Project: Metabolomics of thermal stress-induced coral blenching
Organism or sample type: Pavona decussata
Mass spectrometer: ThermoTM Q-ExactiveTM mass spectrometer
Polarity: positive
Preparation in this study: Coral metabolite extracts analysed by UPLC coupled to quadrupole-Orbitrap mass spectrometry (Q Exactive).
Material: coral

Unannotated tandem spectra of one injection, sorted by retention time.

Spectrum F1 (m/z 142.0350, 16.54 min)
{"mass": [55.9350, 56.9429, 72.9376, 84.9602, 90.9481, 100.0247, 105.0036, 108.9586, 113.0192, 113.9639, 118.0352, 128.0193, 131.9743, 136.9532],
 "i": [0.04, 0.22, 0.51, 0.08, 0.33, 0.06, 0.06, 0.11, 0.04, 1.00, 0.04, 0.12, 0.70, 0.03]}

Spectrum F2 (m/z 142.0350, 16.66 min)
{"mass": [55.9350, 56.9428, 72.9376, 84.9600, 90.9480, 100.0246, 105.0034, 108.9585, 113.0189, 113.9638, 118.0351, 128.0192, 131.9742, 136.9531],
 "i": [0.04, 0.22, 0.51, 0.07, 0.33, 0.07, 0.06, 0.11, 0.04, 1.00, 0.04, 0.12, 0.70, 0.03]}

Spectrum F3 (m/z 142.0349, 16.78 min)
{"mass": [55.9350, 56.9428, 72.9376, 84.9601, 90.9480, 100.0247, 105.0035, 108.9584, 113.0192, 113.9638, 118.0349, 128.0193, 131.9742, 136.9531],
 "i": [0.03, 0.22, 0.56, 0.07, 0.34, 0.07, 0.06, 0.10, 0.04, 1.00, 0.04, 0.13, 0.72, 0.03]}

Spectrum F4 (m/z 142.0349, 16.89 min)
{"mass": [55.9350, 56.9428, 72.9375, 84.9600, 90.9480, 100.0245, 105.0035, 108.9584, 113.0190, 113.9638, 118.0350, 128.0192, 131.9742, 136.9532],
 "i": [0.04, 0.20, 0.54, 0.06, 0.33, 0.06, 0.08, 0.11, 0.04, 1.00, 0.04, 0.13, 0.72, 0.03]}

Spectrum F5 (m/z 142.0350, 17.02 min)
{"mass": [55.9350, 56.9429, 72.9376, 84.9601, 90.9480, 100.0246, 105.0036, 108.9585, 113.0190, 113.9639, 118.0351, 128.0193, 131.9743, 136.9531],
 "i": [0.04, 0.20, 0.53, 0.07, 0.33, 0.07, 0.07, 0.10, 0.05, 1.00, 0.05, 0.14, 0.71, 0.03]}

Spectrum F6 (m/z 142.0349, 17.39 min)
{"mass": [55.9350, 56.9428, 72.9375, 84.9601, 90.9480, 100.0246, 105.0034, 108.9584, 113.0190, 113.9638, 118.0349, 128.0193, 131.9742, 136.9529],
 "i": [0.04, 0.23, 0.53, 0.06, 0.35, 0.08, 0.07, 0.11, 0.05, 1.00, 0.04, 0.15, 0.74, 0.04]}

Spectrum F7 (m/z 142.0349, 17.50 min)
{"mass": [55.9350, 56.9429, 72.9376, 84.9601, 90.9481, 100.0246, 105.0036, 108.9586, 113.0189, 113.9639, 118.0350, 128.0193, 131.9743, 136.9531],
 "i": [0.04, 0.24, 0.55, 0.06, 0.35, 0.07, 0.07, 0.11, 0.05, 1.00, 0.04, 0.14, 0.76, 0.03]}

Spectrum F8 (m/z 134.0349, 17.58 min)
{"mass": [68.9827, 84.9601, 86.9931, 90.9480, 102.9706, 105.0035, 106.0042, 107.0011, 119.0191, 120.0199, 120.9809, 121.0165, 123.0139, 124.0147],
 "i": [0.08, 0.47, 0.23, 0.09, 0.13, 1.00, 0.18, 0.10, 0.55, 0.12, 0.07, 0.07, 0.36, 0.08]}

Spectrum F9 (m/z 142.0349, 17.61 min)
{"mass": [55.9350, 56.9428, 72.9375, 84.9600, 90.9480, 100.0245, 105.0034, 108.9584, 113.0191, 113.9638, 118.0348, 128.0192, 131.9742, 136.9532],
 "i": [0.04, 0.22, 0.54, 0.06, 0.34, 0.07, 0.07, 0.11, 0.04, 1.00, 0.05, 0.14, 0.76, 0.04]}

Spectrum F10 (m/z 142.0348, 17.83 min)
{"mass": [55.9350, 56.9429, 72.9376, 84.9601, 90.9481, 100.0246, 105.0035, 108.9586, 113.0191, 113.9639, 118.0351, 128.0193, 131.9743, 136.9532],
 "i": [0.04, 0.20, 0.52, 0.06, 0.32, 0.07, 0.07, 0.11, 0.05, 1.00, 0.05, 0.15, 0.73, 0.03]}

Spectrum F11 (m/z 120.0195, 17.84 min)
{"mass": [55.9349, 68.9825, 84.9601, 86.9932, 87.9939, 88.9530, 91.0546, 92.0577, 105.0035, 106.0043, 106.9635, 107.0013, 111.0234, 120.0197],
 "i": [0.10, 0.07, 0.23, 0.23, 0.08, 0.31, 0.69, 0.12, 1.00, 0.35, 0.10, 0.16, 0.07, 0.10]}

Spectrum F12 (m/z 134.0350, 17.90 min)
{"mass": [68.9827, 84.9601, 86.9931, 90.9480, 102.9705, 105.0035, 106.0042, 107.0010, 119.0190, 120.0198, 120.9809, 121.0163, 123.0139, 124.0148],
 "i": [0.08, 0.45, 0.23, 0.09, 0.11, 1.00, 0.18, 0.09, 0.53, 0.12, 0.06, 0.06, 0.36, 0.08]}

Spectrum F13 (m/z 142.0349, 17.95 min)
{"mass": [55.9350, 56.9428, 72.9376, 84.9601, 90.9480, 100.0246, 105.0035, 108.9585, 113.0190, 113.9638, 118.0351, 128.0193, 131.9742, 136.9531],
 "i": [0.04, 0.20, 0.51, 0.06, 0.34, 0.07, 0.07, 0.10, 0.05, 1.00, 0.04, 0.15, 0.73, 0.03]}

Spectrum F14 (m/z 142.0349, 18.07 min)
{"mass": [55.9350, 56.9428, 72.9375, 84.9601, 90.9480, 100.0246, 105.0034, 108.9584, 113.0191, 113.9638, 118.0349, 128.0192, 131.9742, 136.9530],
 "i": [0.04, 0.23, 0.53, 0.08, 0.36, 0.07, 0.07, 0.11, 0.04, 1.00, 0.04, 0.15, 0.73, 0.04]}

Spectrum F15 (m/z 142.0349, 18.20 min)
{"mass": [55.9351, 56.9429, 72.9376, 84.9601, 90.9481, 100.0247, 105.0035, 108.9585, 113.0192, 113.9639, 118.0351, 128.0193, 131.9743, 136.9532],
 "i": [0.04, 0.22, 0.54, 0.06, 0.34, 0.07, 0.07, 0.11, 0.05, 1.00, 0.05, 0.15, 0.72, 0.03]}

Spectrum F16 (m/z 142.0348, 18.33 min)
{"mass": [55.9350, 56.9428, 72.9375, 84.9600, 90.9480, 100.0246, 105.0034, 108.9584, 113.0190, 113.9638, 118.0350, 128.0192, 131.9742, 136.9532],
 "i": [0.04, 0.22, 0.56, 0.07, 0.35, 0.09, 0.07, 0.11, 0.05, 1.00, 0.04, 0.15, 0.74, 0.04]}

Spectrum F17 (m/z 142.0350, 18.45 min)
{"mass": [55.9350, 56.9428, 72.9376, 84.9601, 90.9480, 100.0246, 105.0035, 108.9585, 113.0191, 113.9638, 118.0351, 128.0193, 131.9742, 136.9531],
 "i": [0.04, 0.23, 0.56, 0.08, 0.33, 0.08, 0.07, 0.10, 0.05, 1.00, 0.05, 0.15, 0.71, 0.04]}

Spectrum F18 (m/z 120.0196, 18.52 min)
{"mass": [55.9351, 60.9582, 68.9825, 84.9600, 86.9929, 88.9529, 90.9479, 91.0545, 92.0580, 105.0035, 106.0042, 106.9635, 107.0010, 120.0197],
 "i": [0.05, 0.06, 0.05, 0.18, 0.21, 0.24, 0.07, 0.59, 0.09, 1.00, 0.31, 0.08, 0.13, 0.07]}

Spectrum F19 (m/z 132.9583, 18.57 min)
{"mass": [56.9428, 68.9827, 72.9376, 86.9931, 90.9481, 91.0244, 104.9636, 105.0035, 106.0041, 108.9585, 109.0349, 119.0191, 122.9740, 123.0140],
 "i": [0.06, 0.09, 0.09, 0.27, 0.16, 0.07, 0.10, 1.00, 0.04, 0.07, 0.04, 0.67, 0.08, 0.38]}

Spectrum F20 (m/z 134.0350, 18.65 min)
{"mass": [68.9827, 84.9601, 86.9931, 90.9481, 91.0244, 102.9705, 105.0035, 106.0043, 107.0012, 119.0191, 120.0199, 120.9809, 123.0139, 124.0148],
 "i": [0.09, 0.43, 0.25, 0.08, 0.06, 0.11, 1.00, 0.22, 0.10, 0.57, 0.13, 0.08, 0.35, 0.08]}

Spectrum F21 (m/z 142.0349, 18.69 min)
{"mass": [55.9351, 56.9429, 72.9376, 84.9601, 90.9481, 100.0247, 105.0036, 108.9585, 113.0192, 113.9639, 118.0352, 128.0193, 131.9743, 136.9531],
 "i": [0.05, 0.22, 0.56, 0.07, 0.35, 0.08, 0.08, 0.10, 0.04, 1.00, 0.05, 0.16, 0.73, 0.03]}

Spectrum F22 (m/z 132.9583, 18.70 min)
{"mass": [56.9429, 68.9827, 72.9376, 86.9931, 90.9480, 91.0244, 104.9637, 105.0036, 106.0043, 108.9586, 109.0349, 119.0191, 122.9741, 123.0140],
 "i": [0.05, 0.09, 0.09, 0.23, 0.15, 0.06, 0.10, 1.00, 0.04, 0.07, 0.04, 0.62, 0.09, 0.37]}

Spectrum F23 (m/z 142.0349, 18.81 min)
{"mass": [55.9350, 56.9429, 72.9376, 84.9601, 90.9480, 100.0246, 105.0035, 108.9585, 113.0191, 113.9639, 118.0351, 128.0193, 131.9743, 136.9532],
 "i": [0.04, 0.24, 0.57, 0.06, 0.34, 0.09, 0.08, 0.10, 0.04, 1.00, 0.05, 0.17, 0.72, 0.04]}

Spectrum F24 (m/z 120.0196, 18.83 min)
{"mass": [68.9827, 84.9602, 86.9930, 87.9939, 88.9530, 90.9481, 91.0546, 92.0580, 102.9705, 105.0036, 106.0042, 106.9634, 107.0011, 120.0199],
 "i": [0.07, 0.18, 0.24, 0.06, 0.27, 0.06, 0.52, 0.05, 0.05, 1.00, 0.34, 0.05, 0.19, 0.07]}

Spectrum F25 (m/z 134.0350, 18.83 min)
{"mass": [68.9826, 84.9601, 86.9931, 90.9481, 102.9705, 105.0035, 106.0043, 107.0011, 119.0191, 120.0199, 120.9809, 121.0164, 123.0139, 124.0148],
 "i": [0.08, 0.46, 0.26, 0.09, 0.12, 1.00, 0.20, 0.09, 0.56, 0.13, 0.06, 0.06, 0.35, 0.08]}

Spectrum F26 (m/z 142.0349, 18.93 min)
{"mass": [55.9351, 56.9429, 72.9376, 84.9601, 90.9481, 100.0246, 105.0036, 108.9585, 113.0191, 113.9639, 118.0351, 128.0194, 131.9743, 136.9532],
 "i": [0.04, 0.19, 0.51, 0.08, 0.32, 0.07, 0.07, 0.10, 0.04, 1.00, 0.04, 0.17, 0.69, 0.03]}

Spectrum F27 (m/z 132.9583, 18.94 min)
{"mass": [56.9429, 68.9827, 72.9376, 86.9931, 90.9481, 91.0244, 104.9636, 105.0036, 106.0042, 108.9585, 109.0350, 119.0191, 122.9741, 123.0140],
 "i": [0.05, 0.09, 0.09, 0.26, 0.16, 0.07, 0.10, 1.00, 0.04, 0.07, 0.04, 0.60, 0.08, 0.35]}

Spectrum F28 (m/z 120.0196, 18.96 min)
{"mass": [68.9827, 84.9599, 86.9932, 88.9530, 90.9478, 91.0545, 92.0577, 97.0076, 104.9639, 105.0036, 106.0044, 106.9635, 107.0012, 120.0195],
 "i": [0.07, 0.14, 0.20, 0.33, 0.05, 0.46, 0.08, 0.05, 0.05, 1.00, 0.32, 0.10, 0.16, 0.06]}

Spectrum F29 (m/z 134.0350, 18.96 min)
{"mass": [68.9827, 72.9377, 84.9601, 86.9931, 90.9480, 91.0244, 102.9706, 105.0036, 106.0042, 107.0011, 119.0191, 120.0199, 123.0140, 124.0148],
 "i": [0.08, 0.06, 0.43, 0.27, 0.08, 0.06, 0.12, 1.00, 0.21, 0.09, 0.54, 0.13, 0.37, 0.07]}

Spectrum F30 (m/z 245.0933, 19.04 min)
{"mass": [57.0706, 62.0606, 84.9604, 103.9783, 107.0857, 131.0853, 135.0804, 161.0639, 231.0355],
 "i": [0.38, 1.00, 0.40, 0.32, 0.67, 0.38, 0.95, 0.42, 0.41]}

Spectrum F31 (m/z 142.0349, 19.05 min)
{"mass": [55.9350, 56.9429, 72.9376, 84.9601, 90.9481, 100.0247, 105.0036, 108.9585, 113.0192, 113.9639, 118.0351, 128.0194, 131.9743, 136.9531],
 "i": [0.04, 0.21, 0.52, 0.07, 0.33, 0.09, 0.08, 0.12, 0.05, 1.00, 0.05, 0.17, 0.72, 0.04]}

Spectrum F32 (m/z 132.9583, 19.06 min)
{"mass": [56.9429, 68.9827, 72.9376, 86.9931, 90.9480, 91.0243, 104.9636, 105.0035, 106.0042, 108.9585, 109.0348, 119.0191, 122.9740, 123.0139],
 "i": [0.04, 0.09, 0.09, 0.25, 0.17, 0.07, 0.10, 1.00, 0.04, 0.06, 0.04, 0.63, 0.08, 0.36]}

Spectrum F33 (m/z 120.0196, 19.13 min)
{"mass": [55.9350, 60.9582, 68.9827, 84.9601, 86.9641, 86.9930, 88.9529, 91.0244, 91.0546, 105.0035, 106.0043, 106.9635, 107.0012, 120.0203],
 "i": [0.06, 0.07, 0.07, 0.16, 0.06, 0.28, 0.32, 0.07, 0.54, 1.00, 0.34, 0.12, 0.16, 0.09]}

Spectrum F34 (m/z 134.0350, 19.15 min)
{"mass": [68.9826, 72.9376, 84.9601, 86.9930, 90.9480, 102.9705, 105.0035, 106.0042, 107.0011, 119.0190, 120.0198, 120.9808, 123.0139, 124.0147],
 "i": [0.08, 0.07, 0.51, 0.26, 0.09, 0.14, 1.00, 0.22, 0.11, 0.58, 0.12, 0.08, 0.37, 0.07]}

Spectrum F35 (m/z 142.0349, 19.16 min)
{"mass": [55.9351, 56.9429, 72.9376, 84.9601, 90.9481, 100.0246, 105.0036, 108.9585, 113.0192, 113.9639, 118.0351, 128.0193, 131.9743, 136.9531],
 "i": [0.03, 0.21, 0.54, 0.07, 0.33, 0.09, 0.09, 0.11, 0.05, 1.00, 0.05, 0.18, 0.72, 0.03]}

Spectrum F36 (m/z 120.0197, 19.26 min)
{"mass": [55.9350, 68.9826, 84.9601, 86.9931, 87.9936, 88.9529, 91.0545, 92.0576, 102.9705, 105.0036, 106.0042, 106.9635, 107.0011, 120.0196],
 "i": [0.07, 0.06, 0.18, 0.24, 0.08, 0.23, 0.48, 0.07, 0.06, 1.00, 0.23, 0.07, 0.17, 0.07]}

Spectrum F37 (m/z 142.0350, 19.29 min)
{"mass": [55.9350, 56.9429, 72.9376, 84.9601, 90.9480, 100.0247, 105.0036, 108.9585, 113.0191, 113.9639, 118.0351, 128.0193, 131.9743, 136.9532],
 "i": [0.04, 0.21, 0.52, 0.08, 0.35, 0.09, 0.09, 0.10, 0.05, 1.00, 0.06, 0.16, 0.73, 0.03]}

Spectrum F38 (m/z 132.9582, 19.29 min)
{"mass": [56.9429, 68.9827, 72.9376, 86.9931, 90.9481, 91.0244, 104.9636, 105.0035, 106.0040, 108.9585, 109.0348, 119.0191, 122.9740, 123.0139],
 "i": [0.05, 0.08, 0.09, 0.24, 0.15, 0.06, 0.09, 1.00, 0.03, 0.06, 0.04, 0.61, 0.08, 0.35]}

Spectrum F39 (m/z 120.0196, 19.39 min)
{"mass": [55.9350, 68.9826, 84.9601, 86.9560, 86.9931, 87.9934, 88.9529, 91.0240, 91.0545, 105.0035, 106.0043, 106.9633, 107.0009, 120.0198],
 "i": [0.05, 0.12, 0.18, 0.07, 0.30, 0.05, 0.35, 0.05, 0.53, 1.00, 0.31, 0.10, 0.15, 0.09]}

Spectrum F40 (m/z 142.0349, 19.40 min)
{"mass": [55.9350, 56.9428, 72.9376, 84.9601, 90.9480, 100.0246, 105.0036, 108.9585, 113.0191, 113.9639, 118.0352, 128.0193, 131.9743, 136.9532],
 "i": [0.03, 0.20, 0.50, 0.11, 0.32, 0.08, 0.08, 0.10, 0.04, 1.00, 0.04, 0.17, 0.69, 0.04]}

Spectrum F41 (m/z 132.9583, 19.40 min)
{"mass": [56.9428, 68.9826, 72.9375, 86.9930, 90.9480, 91.0243, 104.9636, 105.0035, 106.0040, 108.9584, 109.0347, 119.0190, 122.9739, 123.0139],
 "i": [0.04, 0.09, 0.09, 0.22, 0.15, 0.07, 0.09, 1.00, 0.04, 0.06, 0.04, 0.62, 0.08, 0.35]}

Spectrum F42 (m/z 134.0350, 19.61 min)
{"mass": [68.9827, 84.9601, 86.9931, 90.9481, 102.9706, 105.0036, 106.0043, 107.0012, 119.0191, 120.0200, 120.9810, 121.0167, 123.0140, 124.0148],
 "i": [0.08, 0.42, 0.24, 0.07, 0.12, 1.00, 0.19, 0.09, 0.52, 0.13, 0.06, 0.06, 0.36, 0.08]}

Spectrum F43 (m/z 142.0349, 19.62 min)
{"mass": [55.9350, 56.9429, 72.9376, 84.9601, 90.9481, 100.0247, 105.0036, 108.9585, 113.0191, 113.9639, 118.0351, 123.0138, 128.0194, 131.9743],
 "i": [0.04, 0.21, 0.54, 0.09, 0.34, 0.08, 0.09, 0.10, 0.05, 1.00, 0.05, 0.03, 0.17, 0.71]}

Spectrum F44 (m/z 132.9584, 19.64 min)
{"mass": [56.9429, 68.9827, 72.9376, 86.9931, 90.9481, 91.0244, 104.9637, 105.0035, 106.0043, 108.9586, 109.0348, 119.0191, 122.9741, 123.0140],
 "i": [0.04, 0.09, 0.08, 0.24, 0.15, 0.07, 0.10, 1.00, 0.04, 0.05, 0.05, 0.61, 0.08, 0.36]}

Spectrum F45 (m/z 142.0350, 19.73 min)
{"mass": [55.9350, 56.9429, 72.9376, 84.9601, 86.9931, 90.9481, 100.0247, 105.0036, 108.9585, 113.0192, 113.9639, 118.0351, 128.0194, 131.9743],
 "i": [0.03, 0.22, 0.51, 0.08, 0.03, 0.32, 0.09, 0.08, 0.09, 0.05, 1.00, 0.05, 0.16, 0.68]}

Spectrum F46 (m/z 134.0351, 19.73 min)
{"mass": [68.9827, 72.9376, 84.9601, 86.9931, 90.9480, 91.0244, 102.9706, 105.0035, 106.0043, 107.0011, 119.0191, 120.0199, 123.0140, 124.0148],
 "i": [0.09, 0.06, 0.40, 0.24, 0.07, 0.07, 0.11, 1.00, 0.20, 0.09, 0.55, 0.12, 0.37, 0.08]}

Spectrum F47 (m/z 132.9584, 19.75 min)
{"mass": [56.9429, 68.9827, 72.9376, 86.9931, 90.9481, 91.0244, 104.9637, 105.0036, 106.0043, 108.9586, 109.0349, 119.0191, 122.9741, 123.0140],
 "i": [0.04, 0.08, 0.08, 0.23, 0.15, 0.07, 0.08, 1.00, 0.03, 0.06, 0.04, 0.62, 0.07, 0.37]}

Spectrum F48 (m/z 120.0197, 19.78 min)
{"mass": [60.9583, 68.9828, 84.9603, 86.9932, 87.9938, 88.9529, 90.9479, 91.0546, 102.9708, 105.0036, 106.0042, 106.9634, 107.0009, 120.0201],
 "i": [0.06, 0.06, 0.16, 0.28, 0.07, 0.29, 0.06, 0.49, 0.06, 1.00, 0.44, 0.13, 0.12, 0.10]}

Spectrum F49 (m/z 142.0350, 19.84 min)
{"mass": [55.9350, 56.9429, 72.9376, 84.9602, 90.9481, 100.0246, 105.0035, 108.9586, 113.0190, 113.9639, 118.0351, 123.0140, 128.0193, 131.9743],
 "i": [0.04, 0.21, 0.51, 0.06, 0.33, 0.09, 0.09, 0.10, 0.05, 1.00, 0.05, 0.03, 0.19, 0.75]}

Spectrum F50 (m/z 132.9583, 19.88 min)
{"mass": [56.9429, 68.9827, 72.9376, 86.9931, 90.9481, 91.0244, 104.9636, 105.0035, 106.0042, 108.9586, 109.0349, 119.0191, 122.9740, 123.0140],
 "i": [0.04, 0.08, 0.08, 0.24, 0.15, 0.06, 0.08, 1.00, 0.04, 0.06, 0.04, 0.60, 0.07, 0.35]}

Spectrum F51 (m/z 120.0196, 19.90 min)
{"mass": [68.9826, 84.9600, 86.9932, 87.9563, 87.9939, 88.9528, 90.9478, 91.0545, 92.0578, 105.0035, 106.0041, 106.9634, 107.0011, 120.0196],
 "i": [0.07, 0.11, 0.19, 0.04, 0.05, 0.28, 0.04, 0.42, 0.06, 1.00, 0.26, 0.11, 0.14, 0.07]}

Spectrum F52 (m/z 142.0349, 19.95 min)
{"mass": [55.9350, 56.9428, 72.9376, 84.9600, 90.9480, 100.0246, 105.0034, 108.9584, 113.0189, 113.9638, 118.0350, 123.0138, 128.0192, 131.9742],
 "i": [0.04, 0.23, 0.52, 0.07, 0.33, 0.09, 0.08, 0.11, 0.05, 1.00, 0.05, 0.03, 0.18, 0.71]}

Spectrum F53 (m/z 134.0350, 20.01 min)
{"mass": [68.9826, 84.9600, 86.9931, 90.9479, 91.0243, 102.9705, 105.0035, 106.0042, 107.0010, 119.0190, 120.0198, 120.9808, 123.0139, 124.0148],
 "i": [0.09, 0.40, 0.25, 0.08, 0.06, 0.11, 1.00, 0.22, 0.11, 0.55, 0.12, 0.06, 0.39, 0.08]}

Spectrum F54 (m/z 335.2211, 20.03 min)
{"mass": [67.0549, 79.0549, 81.0706, 93.0703, 121.0649, 137.0598, 139.0754, 149.1326, 151.1483, 161.1327, 179.1430, 299.1998, 317.2107, 335.2201],
 "i": [0.35, 0.26, 0.25, 0.31, 0.21, 0.43, 0.55, 0.32, 0.27, 0.22, 0.42, 0.28, 0.33, 1.00]}

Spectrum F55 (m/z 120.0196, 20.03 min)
{"mass": [68.9827, 84.9601, 86.9931, 87.9939, 88.9528, 91.0245, 91.0546, 92.0579, 102.9705, 105.0036, 106.0043, 106.9635, 107.0010, 120.0200],
 "i": [0.10, 0.15, 0.25, 0.06, 0.28, 0.08, 0.46, 0.07, 0.06, 1.00, 0.33, 0.07, 0.17, 0.12]}

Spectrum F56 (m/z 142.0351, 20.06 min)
{"mass": [55.9350, 56.9428, 72.9375, 84.9601, 90.9480, 100.0246, 105.0035, 108.9585, 113.0190, 113.9638, 118.0350, 128.0192, 131.9742, 136.9530],
 "i": [0.03, 0.24, 0.52, 0.09, 0.32, 0.09, 0.09, 0.08, 0.03, 1.00, 0.05, 0.18, 0.67, 0.04]}

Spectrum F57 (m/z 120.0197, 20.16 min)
{"mass": [68.9826, 84.9600, 86.9931, 87.9938, 88.9530, 90.9482, 91.0245, 91.0546, 102.9707, 105.0036, 106.0042, 106.9635, 107.0012, 120.0202],
 "i": [0.09, 0.17, 0.23, 0.06, 0.26, 0.04, 0.05, 0.48, 0.06, 1.00, 0.29, 0.09, 0.16, 0.09]}

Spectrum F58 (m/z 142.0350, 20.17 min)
{"mass": [55.9350, 56.9428, 72.9375, 84.9600, 90.9480, 100.0246, 105.0035, 108.9585, 113.0189, 113.9638, 118.0349, 128.0193, 131.9742, 136.9529],
 "i": [0.04, 0.22, 0.51, 0.08, 0.32, 0.10, 0.09, 0.09, 0.04, 1.00, 0.05, 0.17, 0.70, 0.03]}

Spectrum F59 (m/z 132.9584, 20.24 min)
{"mass": [56.9428, 68.9827, 72.9376, 86.9931, 90.9480, 91.0244, 104.9635, 105.0035, 106.0042, 108.9584, 109.0348, 119.0191, 122.9740, 123.0139],
 "i": [0.04, 0.08, 0.08, 0.25, 0.15, 0.07, 0.09, 1.00, 0.04, 0.06, 0.04, 0.62, 0.07, 0.35]}

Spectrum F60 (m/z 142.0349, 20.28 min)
{"mass": [55.9350, 56.9428, 72.9375, 84.9601, 90.9480, 100.0246, 105.0035, 108.9585, 113.0190, 113.9638, 118.0350, 128.0192, 131.9742, 136.9530],
 "i": [0.03, 0.21, 0.53, 0.08, 0.32, 0.09, 0.09, 0.10, 0.04, 1.00, 0.05, 0.17, 0.71, 0.03]}

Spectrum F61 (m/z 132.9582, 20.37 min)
{"mass": [56.9429, 68.9827, 72.9376, 86.9931, 90.9481, 91.0244, 101.0086, 104.9637, 105.0036, 108.9586, 109.0349, 119.0191, 122.9741, 123.0140],
 "i": [0.05, 0.12, 0.09, 0.31, 0.15, 0.07, 0.04, 0.09, 1.00, 0.05, 0.04, 0.66, 0.07, 0.36]}

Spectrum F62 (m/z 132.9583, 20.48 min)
{"mass": [56.9429, 68.9827, 72.9376, 86.9931, 90.9481, 91.0244, 104.9637, 105.0035, 106.0042, 108.9586, 109.0349, 119.0191, 122.9741, 123.0140],
 "i": [0.05, 0.09, 0.08, 0.23, 0.14, 0.06, 0.09, 1.00, 0.05, 0.06, 0.04, 0.63, 0.07, 0.37]}

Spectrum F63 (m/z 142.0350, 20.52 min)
{"mass": [55.9350, 56.9429, 72.9376, 84.9601, 90.9481, 100.0246, 105.0035, 108.9585, 113.0190, 113.9639, 118.0351, 128.0193, 131.9743, 136.9532],
 "i": [0.04, 0.22, 0.52, 0.09, 0.32, 0.09, 0.09, 0.09, 0.05, 1.00, 0.05, 0.18, 0.69, 0.03]}

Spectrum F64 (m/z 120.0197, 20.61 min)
{"mass": [60.9581, 68.9825, 84.9601, 86.9561, 86.9931, 87.9939, 88.9530, 91.0547, 92.0580, 105.0036, 106.0043, 106.9635, 107.0010, 120.0202],
 "i": [0.07, 0.10, 0.12, 0.09, 0.27, 0.07, 0.36, 0.41, 0.07, 1.00, 0.26, 0.18, 0.14, 0.07]}

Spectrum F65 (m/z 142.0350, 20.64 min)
{"mass": [55.9351, 56.9429, 72.9376, 84.9601, 90.9481, 100.0246, 105.0036, 108.9585, 113.0191, 113.9639, 118.0351, 128.0194, 131.9743, 136.9530],
 "i": [0.03, 0.23, 0.52, 0.09, 0.31, 0.09, 0.09, 0.08, 0.04, 1.00, 0.05, 0.20, 0.67, 0.03]}

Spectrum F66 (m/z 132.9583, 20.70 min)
{"mass": [56.9428, 64.9765, 68.9826, 72.9376, 86.9931, 90.9480, 91.0244, 104.9635, 105.0035, 108.9585, 109.0348, 119.0191, 122.9740, 123.0139],
 "i": [0.04, 0.04, 0.10, 0.08, 0.28, 0.14, 0.07, 0.08, 1.00, 0.05, 0.04, 0.67, 0.07, 0.36]}

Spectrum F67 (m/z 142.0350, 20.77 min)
{"mass": [55.9350, 56.9429, 72.9376, 84.9601, 90.9481, 100.0247, 105.0036, 108.9585, 113.0191, 113.9639, 118.0351, 128.0194, 131.9743, 136.9532],
 "i": [0.03, 0.22, 0.52, 0.08, 0.32, 0.10, 0.10, 0.09, 0.05, 1.00, 0.06, 0.20, 0.64, 0.03]}

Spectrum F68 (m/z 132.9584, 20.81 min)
{"mass": [56.9428, 68.9826, 72.9376, 86.9930, 90.9480, 91.0243, 101.0085, 104.9635, 105.0035, 108.9585, 109.0347, 119.0190, 122.9740, 123.0139],
 "i": [0.05, 0.09, 0.08, 0.27, 0.14, 0.07, 0.04, 0.10, 1.00, 0.05, 0.04, 0.65, 0.07, 0.33]}

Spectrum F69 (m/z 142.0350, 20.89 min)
{"mass": [55.9350, 56.9428, 72.9376, 84.9601, 90.9480, 100.0246, 105.0035, 108.9584, 113.0191, 113.9638, 118.0350, 123.0140, 128.0193, 131.9742],
 "i": [0.03, 0.22, 0.51, 0.06, 0.28, 0.08, 0.09, 0.08, 0.04, 1.00, 0.05, 0.03, 0.18, 0.66]}

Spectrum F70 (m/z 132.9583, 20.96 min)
{"mass": [56.9428, 68.9826, 72.9375, 86.9930, 90.9480, 91.0243, 104.9635, 105.0035, 106.0041, 108.9584, 109.0348, 119.0190, 122.9739, 123.0139],
 "i": [0.04, 0.09, 0.09, 0.27, 0.14, 0.07, 0.09, 1.00, 0.04, 0.05, 0.04, 0.64, 0.07, 0.35]}

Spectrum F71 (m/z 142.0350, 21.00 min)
{"mass": [55.9350, 56.9429, 72.9376, 84.9601, 90.9480, 100.0246, 105.0035, 108.9586, 113.0191, 113.9639, 118.0351, 128.0193, 131.9743, 136.9532],
 "i": [0.03, 0.23, 0.49, 0.08, 0.31, 0.09, 0.08, 0.08, 0.05, 1.00, 0.05, 0.20, 0.68, 0.03]}

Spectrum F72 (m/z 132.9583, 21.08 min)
{"mass": [56.9429, 68.9827, 72.9376, 86.9931, 90.9481, 91.0244, 104.9637, 105.0035, 106.0042, 108.9585, 109.0349, 119.0191, 122.9740, 123.0139],
 "i": [0.04, 0.09, 0.08, 0.25, 0.12, 0.06, 0.08, 1.00, 0.04, 0.06, 0.04, 0.63, 0.07, 0.36]}

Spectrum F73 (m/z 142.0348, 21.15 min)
{"mass": [56.9428, 72.9376, 84.9601, 90.9480, 100.0245, 105.0035, 108.9584, 113.0191, 113.9638, 118.0350, 123.0140, 128.0193, 131.9742, 136.9531],
 "i": [0.21, 0.53, 0.07, 0.33, 0.11, 0.10, 0.11, 0.05, 1.00, 0.05, 0.03, 0.19, 0.73, 0.04]}

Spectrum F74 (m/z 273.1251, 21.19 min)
{"mass": [57.0704, 62.0606, 67.9258, 71.0861, 73.0949, 105.0704, 121.1010, 139.1120, 201.8383, 204.1502, 217.1443, 254.1422],
 "i": [0.87, 0.51, 0.85, 0.49, 0.44, 0.39, 0.46, 0.65, 0.46, 0.40, 0.53, 1.00]}

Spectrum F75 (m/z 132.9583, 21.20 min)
{"mass": [56.9429, 68.9827, 72.9376, 86.9931, 90.9481, 91.0244, 104.9637, 105.0035, 106.0042, 108.9585, 109.0349, 119.0191, 122.9740, 123.0140],
 "i": [0.05, 0.09, 0.08, 0.25, 0.14, 0.07, 0.08, 1.00, 0.04, 0.05, 0.04, 0.64, 0.06, 0.35]}

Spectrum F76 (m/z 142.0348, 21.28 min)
{"mass": [55.9350, 56.9428, 72.9375, 84.9601, 90.9480, 100.0245, 105.0035, 108.9584, 113.0190, 113.9638, 118.0350, 128.0192, 131.9742, 136.9532],
 "i": [0.03, 0.22, 0.54, 0.07, 0.32, 0.09, 0.10, 0.09, 0.04, 1.00, 0.05, 0.20, 0.71, 0.03]}

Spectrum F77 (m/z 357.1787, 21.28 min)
{"mass": [56.9645, 185.0481, 199.0636, 201.0419, 203.0588, 217.0728, 221.0686, 227.0592, 241.0750, 249.1151, 253.0744, 267.1253, 291.0903, 339.1627],
 "i": [0.12, 0.33, 0.12, 0.15, 1.00, 0.15, 0.13, 0.26, 0.30, 0.10, 0.38, 0.15, 0.38, 0.15]}

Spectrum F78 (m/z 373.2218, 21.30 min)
{"mass": [201.0361, 215.0155, 225.0202, 243.0290, 265.0882, 271.1144, 289.0519, 297.0939, 299.1088, 301.1261, 341.1962, 359.2067, 360.2092, 371.1306],
 "i": [0.05, 0.03, 0.04, 0.05, 0.04, 0.04, 0.08, 0.06, 0.07, 0.03, 0.16, 1.00, 0.22, 0.06]}

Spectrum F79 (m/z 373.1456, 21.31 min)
{"mass": [91.0581, 201.0361, 225.0212, 243.0300, 265.0879, 271.1150, 289.0522, 297.0937, 299.1090, 341.1956, 359.2064, 360.2088, 371.1288, 373.1456],
 "i": [0.04, 0.05, 0.03, 0.06, 0.05, 0.04, 0.06, 0.06, 0.10, 0.14, 1.00, 0.17, 0.09, 0.90]}

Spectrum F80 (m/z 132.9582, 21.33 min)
{"mass": [56.9428, 68.9826, 72.9376, 86.9930, 90.9480, 91.0243, 104.9635, 105.0034, 106.0042, 108.9584, 109.0347, 119.0190, 122.9740, 123.0138],
 "i": [0.05, 0.11, 0.08, 0.29, 0.13, 0.07, 0.09, 1.00, 0.04, 0.05, 0.04, 0.66, 0.07, 0.35]}

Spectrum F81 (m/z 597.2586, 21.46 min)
{"mass": [158.9965, 177.0070, 199.0283, 203.0231, 219.0179, 237.0286, 275.0439, 293.0547, 311.0645, 315.1631, 316.1667, 333.1739, 551.2526, 552.2548],
 "i": [0.22, 0.32, 0.10, 0.09, 0.11, 0.09, 0.33, 0.73, 0.19, 1.00, 0.08, 0.09, 0.83, 0.12]}

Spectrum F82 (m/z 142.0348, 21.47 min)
{"mass": [55.9350, 56.9428, 72.9376, 84.9601, 90.9480, 100.0246, 105.0035, 108.9585, 113.0191, 113.9639, 118.0350, 128.0193, 131.9742, 136.9530],
 "i": [0.04, 0.22, 0.53, 0.07, 0.35, 0.10, 0.10, 0.11, 0.04, 1.00, 0.07, 0.20, 0.72, 0.03]}

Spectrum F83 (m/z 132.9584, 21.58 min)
{"mass": [56.9429, 68.9827, 72.9376, 86.9931, 90.9481, 91.0244, 101.0086, 104.9636, 105.0035, 108.9585, 109.0349, 119.0191, 122.9741, 123.0140],
 "i": [0.05, 0.09, 0.08, 0.27, 0.12, 0.07, 0.04, 0.08, 1.00, 0.05, 0.04, 0.64, 0.06, 0.36]}

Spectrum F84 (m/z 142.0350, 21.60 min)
{"mass": [55.9350, 56.9429, 72.9376, 84.9601, 90.9480, 100.0246, 105.0035, 108.9585, 113.0192, 113.9639, 118.0350, 123.0138, 128.0193, 131.9743],
 "i": [0.03, 0.24, 0.54, 0.06, 0.31, 0.10, 0.11, 0.09, 0.04, 1.00, 0.05, 0.04, 0.21, 0.67]}

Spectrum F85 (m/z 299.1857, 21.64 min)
{"mass": [151.0242, 153.0398, 167.0190, 169.0347, 170.0348, 185.0296, 186.0299, 217.1073, 233.1025, 235.1180, 236.1194, 251.1129, 252.1143, 299.1856],
 "i": [0.03, 0.18, 0.08, 0.35, 0.03, 0.40, 0.03, 0.05, 0.04, 1.00, 0.12, 0.20, 0.03, 0.10]}

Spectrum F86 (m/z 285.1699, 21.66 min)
{"mass": [57.0705, 71.0860, 153.0033, 155.0190, 171.0139, 172.0136, 183.1167, 219.0862, 221.1024, 222.1036, 237.0973, 238.0981, 267.2104, 285.1721],
 "i": [0.03, 0.03, 0.07, 0.18, 1.00, 0.07, 0.02, 0.04, 0.23, 0.03, 0.65, 0.08, 0.04, 0.02]}

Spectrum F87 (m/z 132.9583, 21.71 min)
{"mass": [56.9429, 68.9827, 72.9376, 86.9931, 90.9481, 91.0244, 104.9637, 105.0036, 106.0042, 108.9586, 109.0349, 119.0191, 122.9740, 123.0140],
 "i": [0.05, 0.10, 0.08, 0.26, 0.13, 0.07, 0.09, 1.00, 0.04, 0.05, 0.04, 0.63, 0.07, 0.33]}

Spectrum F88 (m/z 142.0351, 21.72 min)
{"mass": [55.9350, 56.9429, 72.9376, 84.9601, 90.9481, 100.0247, 105.0036, 108.9586, 113.0192, 113.9639, 118.0351, 128.0194, 131.9743, 136.9534],
 "i": [0.03, 0.22, 0.50, 0.09, 0.30, 0.09, 0.10, 0.07, 0.04, 1.00, 0.05, 0.19, 0.68, 0.03]}

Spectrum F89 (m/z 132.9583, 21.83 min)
{"mass": [56.9428, 68.9826, 72.9375, 86.9930, 90.9480, 91.0243, 101.0086, 104.9636, 105.0035, 108.9585, 109.0347, 119.0190, 122.9739, 123.0139],
 "i": [0.04, 0.09, 0.07, 0.26, 0.12, 0.07, 0.04, 0.08, 1.00, 0.05, 0.04, 0.63, 0.06, 0.33]}

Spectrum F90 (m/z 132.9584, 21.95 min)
{"mass": [56.9428, 64.9560, 68.9826, 72.9375, 86.9931, 90.9480, 91.0244, 104.9636, 105.0035, 108.9586, 109.0348, 119.0190, 122.9741, 123.0139],
 "i": [0.05, 0.05, 0.12, 0.07, 0.32, 0.12, 0.07, 0.08, 1.00, 0.04, 0.04, 0.64, 0.05, 0.33]}

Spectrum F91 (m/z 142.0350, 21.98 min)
{"mass": [55.9351, 56.9429, 64.9045, 72.9376, 84.9601, 90.9481, 100.0247, 105.0036, 108.9585, 113.0191, 113.9639, 118.0351, 128.0193, 131.9743],
 "i": [0.04, 0.20, 0.04, 0.50, 0.09, 0.32, 0.10, 0.09, 0.10, 0.04, 1.00, 0.06, 0.20, 0.71]}
